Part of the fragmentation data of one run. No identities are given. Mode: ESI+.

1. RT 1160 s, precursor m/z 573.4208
masses = np.array([173.081,174.079,205.059,251.166,301.682,315.265,325.271,432.869,489.773,490.791,570.345,570.422,571.095,571.376])
heights = np.array([66,70,69,73,70,87,100,69,66,75,100,81,73,100])

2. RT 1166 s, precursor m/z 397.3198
masses = np.array([72.976,143.107,203.174,238.857,239.091,249.073,269.903,298.974,301.143,311.046,348.305,357.145,380.320,397.325])
heights = np.array([7,7,6,6,6,6,7,6,6,6,6,10,6,100])

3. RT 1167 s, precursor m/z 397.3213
masses = np.array([78.001,121.098,125.160,156.132,173.078,177.171,229.076,244.010,255.214,337.116,357.142,380.021,395.004,397.326])
heights = np.array([5,6,8,6,6,5,6,6,6,7,8,7,7,100])

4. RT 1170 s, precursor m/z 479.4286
masses = np.array([125.107,129.991,211.060,253.063,268.097,299.064,307.215,310.040,321.320,322.324,421.360,422.360,461.425,462.429])
heights = np.array([26,19,27,21,31,20,20,24,24,27,40,24,100,37])

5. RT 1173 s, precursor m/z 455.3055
masses = np.array([129.991,141.159,151.149,188.028,235.800,239.151,256.003,279.230,326.252,371.163,381.299,413.270,452.776,453.310])
heights = np.array([52,48,50,48,44,46,47,44,49,100,48,51,49,48])

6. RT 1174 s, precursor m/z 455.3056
masses = np.array([144.081,211.005,291.807,317.897,349.994,370.950,372.186,373.800,396.394,452.287,452.778,453.289,453.337,453.794])
heights = np.array([70,61,60,66,68,84,68,79,60,82,62,72,62,100])

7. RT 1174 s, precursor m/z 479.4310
masses = np.array([205.079,218.080,242.278,249.145,321.326,322.326,323.325,421.356,422.365,437.324,452.340,461.425,462.436,479.438])
heights = np.array([9,9,8,9,14,12,9,10,19,8,9,86,16,100])

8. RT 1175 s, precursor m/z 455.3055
masses = np.array([185.111,243.038,276.129,329.167,371.163,395.827,408.022,409.329,414.006,440.168,453.202,453.320,453.426,453.802])
heights = np.array([70,66,78,75,100,69,66,69,70,63,67,77,69,73])

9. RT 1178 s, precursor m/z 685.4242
masses = np.array([203.143,217.103,263.018,283.195,337.185,353.271,373.177,427.474,429.091,529.505,622.186,682.935,683.439,683.540])
heights = np.array([55,99,59,69,57,54,53,57,75,52,60,58,53,100])

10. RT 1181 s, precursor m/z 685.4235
masses = np.array([99.958,214.140,214.976,221.121,253.072,316.189,329.226,373.246,476.235,622.528,662.333,682.397,683.401,683.567])
heights = np.array([73,67,65,71,68,77,92,68,59,63,59,61,66,100])

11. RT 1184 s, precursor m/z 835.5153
masses = np.array([116.891,160.994,171.150,173.077,174.082,175.121,303.198,361.231,413.263,421.372,442.307,446.269,767.597,833.584])
heights = np.array([10,11,25,100,32,9,11,10,14,10,10,9,10,10])

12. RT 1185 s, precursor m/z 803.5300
masses = np.array([136.109,226.945,233.179,279.865,321.984,399.284,407.005,413.222,413.260,414.269,415.265,455.299,800.702,801.623])
heights = np.array([15,9,9,9,10,10,10,9,100,27,9,9,9,11])

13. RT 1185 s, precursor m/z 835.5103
masses = np.array([57.029,94.014,104.035,171.149,172.148,173.077,175.084,175.126,277.257,413.259,441.310,442.306,565.529,691.680])
heights = np.array([10,10,10,39,11,100,16,11,10,12,17,11,10,10])

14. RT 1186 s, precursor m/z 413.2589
masses = np.array([163.039,171.005,189.014,247.179,276.052,302.132,303.129,337.887,371.162,378.390,398.330,411.311,411.346,413.263])
heights = np.array([4,4,3,4,3,5,3,3,4,4,4,11,5,100])

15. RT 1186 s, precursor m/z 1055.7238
masses = np.array([136.114,217.099,322.738,393.295,394.290,395.296,399.296,451.320,660.133,685.433,686.436,687.438,803.612,980.351])
heights = np.array([7,9,7,77,20,12,7,7,8,100,65,19,7,7])

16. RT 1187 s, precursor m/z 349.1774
masses = np.array([121.963,136.963,199.815,204.026,223.769,249.136,289.083,291.264,323.690,332.305,338.777,347.151,347.177,349.180])
heights = np.array([4,4,5,4,4,4,4,4,4,4,4,4,4,100])

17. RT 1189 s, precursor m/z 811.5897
masses = np.array([146.113,150.127,226.950,302.083,331.004,339.888,372.171,393.296,394.296,441.295,442.302,808.591,809.493,809.744])
heights = np.array([13,12,12,10,10,10,10,100,22,24,16,12,18,12])

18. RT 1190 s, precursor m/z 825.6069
masses = np.array([163.151,217.100,226.953,242.927,393.299,394.301,395.307,453.303,455.311,456.310,457.294,754.542,778.924,825.612])
heights = np.array([9,12,12,10,100,31,14,9,45,18,13,11,9,9])

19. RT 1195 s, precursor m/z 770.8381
masses = np.array([158.963,184.071,226.951,294.858,298.916,362.919,384.407,430.907,498.893,555.258,566.894,634.871,723.574,768.521])
heights = np.array([20,9,100,9,10,20,11,28,12,9,47,21,9,11])

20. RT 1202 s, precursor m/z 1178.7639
masses = np.array([158.962,226.950,294.929,362.925,430.916,431.914,498.908,566.888,702.849,770.860,838.811,906.804,1044.819,1110.797])
heights = np.array([23,100,20,14,34,12,19,16,13,15,12,14,17,12])

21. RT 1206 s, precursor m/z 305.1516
masses = np.array([149.023,158.962,185.867,198.868,216.851,216.906,216.950,235.917,237.856,260.874,282.924,305.156])
heights = np.array([5,8,7,5,6,5,7,5,6,5,5,100])

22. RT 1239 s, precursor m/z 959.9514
masses = np.array([809.003,812.080,832.967,868.835,877.533,912.347])
heights = np.array([83,83,93,95,93,100])

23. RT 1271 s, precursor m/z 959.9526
masses = np.array([442.681,745.540,802.585,813.079,847.130,867.222,870.073,873.011,957.955,958.044])
heights = np.array([100,80,90,76,76,70,76,84,62,68])

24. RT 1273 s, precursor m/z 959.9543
masses = np.array([133.981,489.746,705.944,774.294,818.837,846.103,857.553,857.734,870.589,947.304])
heights = np.array([79,100,75,96,81,77,77,83,87,92])

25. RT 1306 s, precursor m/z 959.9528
masses = np.array([175.029,787.779,871.994,957.983,959.966])
heights = np.array([9,8,10,8,100])

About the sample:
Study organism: Microbial and fungal isolates from lichen
Mass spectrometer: maXis
Study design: Microbial isolates (bacteria, fungi, cyanobacteria) were cultured from a Peltigera hymenina lichen on different agar media and extracted for LC-MS/MS. The data were co-networked with lichen scrape spectra to assign molecules to producer microbes.
This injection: material: agar culture extract
Project: Lichen isolates
Accession: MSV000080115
